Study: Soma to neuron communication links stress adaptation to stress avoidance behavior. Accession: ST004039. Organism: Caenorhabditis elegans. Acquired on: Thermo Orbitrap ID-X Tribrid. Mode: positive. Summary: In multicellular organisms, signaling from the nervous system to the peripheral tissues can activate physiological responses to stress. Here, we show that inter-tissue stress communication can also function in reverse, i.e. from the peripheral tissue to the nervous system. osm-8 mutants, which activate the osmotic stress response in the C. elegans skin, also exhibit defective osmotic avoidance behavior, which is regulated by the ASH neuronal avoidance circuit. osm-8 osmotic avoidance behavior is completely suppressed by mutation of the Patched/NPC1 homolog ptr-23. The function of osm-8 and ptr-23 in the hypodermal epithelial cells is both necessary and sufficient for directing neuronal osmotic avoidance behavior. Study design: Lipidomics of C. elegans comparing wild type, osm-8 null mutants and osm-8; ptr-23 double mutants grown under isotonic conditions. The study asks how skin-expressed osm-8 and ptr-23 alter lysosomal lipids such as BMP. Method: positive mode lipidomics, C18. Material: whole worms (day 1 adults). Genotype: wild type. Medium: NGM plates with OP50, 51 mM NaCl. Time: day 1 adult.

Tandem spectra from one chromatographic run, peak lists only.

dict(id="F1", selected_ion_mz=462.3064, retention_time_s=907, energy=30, peaks={
    69.309: 100,
    54.266: 89,
    102.127: 87,
    64.330: 81,
    60.456: 77,
    199.773: 73
})

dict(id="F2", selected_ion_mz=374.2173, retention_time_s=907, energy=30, peaks={
    83.615: 100,
    141.499: 98,
    86.689: 98,
    81.833: 93,
    262.749: 90,
    79.908: 88,
    81.557: 87,
    65.536: 86,
    154.752: 83,
    50.983: 77
})

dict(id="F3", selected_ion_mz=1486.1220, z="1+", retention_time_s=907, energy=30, peaks={
    184.073: 100,
    592.546: 31,
    613.555: 28,
    380.187: 19
})

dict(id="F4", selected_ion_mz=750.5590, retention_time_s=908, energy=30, peaks={
    88.112: 100,
    164.009: 6,
    87.017: 6,
    106.020: 5
})

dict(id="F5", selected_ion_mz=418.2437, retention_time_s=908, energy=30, peaks={
    102.128: 100,
    187.831: 71,
    110.082: 63
})

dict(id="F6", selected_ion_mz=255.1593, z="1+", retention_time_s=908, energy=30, peaks={
    75.682: 100,
    129.381: 96,
    56.368: 90
})

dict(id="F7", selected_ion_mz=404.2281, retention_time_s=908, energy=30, peaks={
    88.112: 100,
    389.823: 46,
    246.603: 46,
    91.412: 45,
    56.110: 42,
    61.527: 39
})

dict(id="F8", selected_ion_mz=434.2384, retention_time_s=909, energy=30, peaks={
    88.112: 100,
    70.964: 65,
    112.440: 59,
    90.083: 58,
    191.739: 57
})

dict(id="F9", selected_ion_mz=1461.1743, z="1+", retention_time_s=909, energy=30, peaks={
    184.073: 100,
    1199.744: 17,
    255.026: 16,
    195.045: 15,
    442.537: 15,
    294.265: 14,
    171.858: 14
})

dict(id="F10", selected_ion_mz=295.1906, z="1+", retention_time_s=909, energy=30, peaks={
    57.169: 100,
    65.500: 84
})

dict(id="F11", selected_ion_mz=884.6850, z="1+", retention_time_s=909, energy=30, peaks={
    184.073: 100,
    826.633: 8,
    746.315: 4,
    564.373: 3,
    145.183: 3,
    225.870: 3,
    119.153: 3
})

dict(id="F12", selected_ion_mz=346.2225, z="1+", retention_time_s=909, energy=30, peaks={
    88.112: 100,
    98.919: 88,
    144.880: 84,
    184.082: 76
})

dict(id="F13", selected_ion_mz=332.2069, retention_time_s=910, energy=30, peaks={
    88.112: 100,
    169.086: 75,
    71.094: 57,
    165.167: 53
})

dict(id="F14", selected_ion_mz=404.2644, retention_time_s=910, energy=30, peaks={
    88.112: 100,
    209.620: 84,
    252.985: 82,
    68.393: 81,
    50.821: 73
})

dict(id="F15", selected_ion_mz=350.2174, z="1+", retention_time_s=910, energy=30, peaks={
    137.779: 100,
    97.380: 97,
    129.594: 97
})

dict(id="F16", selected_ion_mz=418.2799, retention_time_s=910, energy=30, peaks={
    88.112: 100,
    55.125: 70,
    80.729: 58,
    81.451: 54,
    53.324: 53,
    104.834: 52,
    159.224: 51
})

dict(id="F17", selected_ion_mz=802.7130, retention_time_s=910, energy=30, peaks={
    184.073: 100,
    185.076: 22,
    186.078: 9,
    86.096: 3,
    124.999: 2
})

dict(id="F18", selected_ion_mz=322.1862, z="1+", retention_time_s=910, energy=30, peaks={
    71.194: 100,
    154.968: 92,
    68.204: 84,
    74.208: 84,
    62.924: 84
})

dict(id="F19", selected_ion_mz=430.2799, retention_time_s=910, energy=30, peaks={
    88.112: 100,
    56.062: 56,
    247.003: 56,
    335.747: 48,
    374.051: 46,
    134.013: 45,
    65.095: 42
})

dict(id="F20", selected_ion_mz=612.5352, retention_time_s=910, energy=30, peaks={
    307.299: 100,
    95.085: 99,
    69.070: 74,
    363.109: 58,
    100.877: 52
})

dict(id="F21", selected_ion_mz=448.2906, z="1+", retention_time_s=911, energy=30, peaks={
    88.112: 100,
    61.179: 24,
    109.390: 21,
    95.415: 21,
    59.060: 21,
    67.494: 20,
    194.509: 19
})

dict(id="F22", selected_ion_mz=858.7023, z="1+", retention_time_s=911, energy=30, peaks={
    184.073: 100,
    283.048: 11,
    380.265: 11,
    797.891: 10
})

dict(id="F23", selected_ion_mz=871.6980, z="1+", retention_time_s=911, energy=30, peaks={
    184.073: 100,
    814.623: 12,
    617.551: 10,
    631.671: 8,
    156.189: 7,
    396.370: 7
})

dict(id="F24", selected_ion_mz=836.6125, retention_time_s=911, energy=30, peaks={
    146.982: 100,
    836.621: 88,
    653.549: 65,
    777.541: 43,
    184.074: 42,
    631.568: 34,
    654.558: 15,
    605.260: 14,
    742.762: 14,
    238.942: 12
})

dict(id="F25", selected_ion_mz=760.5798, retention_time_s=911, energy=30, peaks={
    184.073: 100,
    185.077: 11,
    86.096: 3,
    619.559: 3,
    125.000: 2
})

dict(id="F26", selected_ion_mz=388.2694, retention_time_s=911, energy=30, peaks={
    88.112: 100,
    91.977: 37,
    155.814: 33,
    149.826: 32
})

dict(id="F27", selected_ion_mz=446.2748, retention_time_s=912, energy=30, peaks={
    88.112: 100,
    340.184: 35,
    102.127: 33,
    127.921: 29
})

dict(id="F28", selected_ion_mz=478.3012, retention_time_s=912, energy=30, peaks={
    88.112: 100,
    315.204: 11,
    222.124: 10,
    98.898: 10
})

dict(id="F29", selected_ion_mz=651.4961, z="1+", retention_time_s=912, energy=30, peaks={
    651.501: 100,
    121.809: 33,
    181.949: 29
})

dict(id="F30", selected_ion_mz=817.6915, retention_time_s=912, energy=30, peaks={
    184.073: 100,
    185.076: 28,
    186.078: 15,
    125.000: 3
})
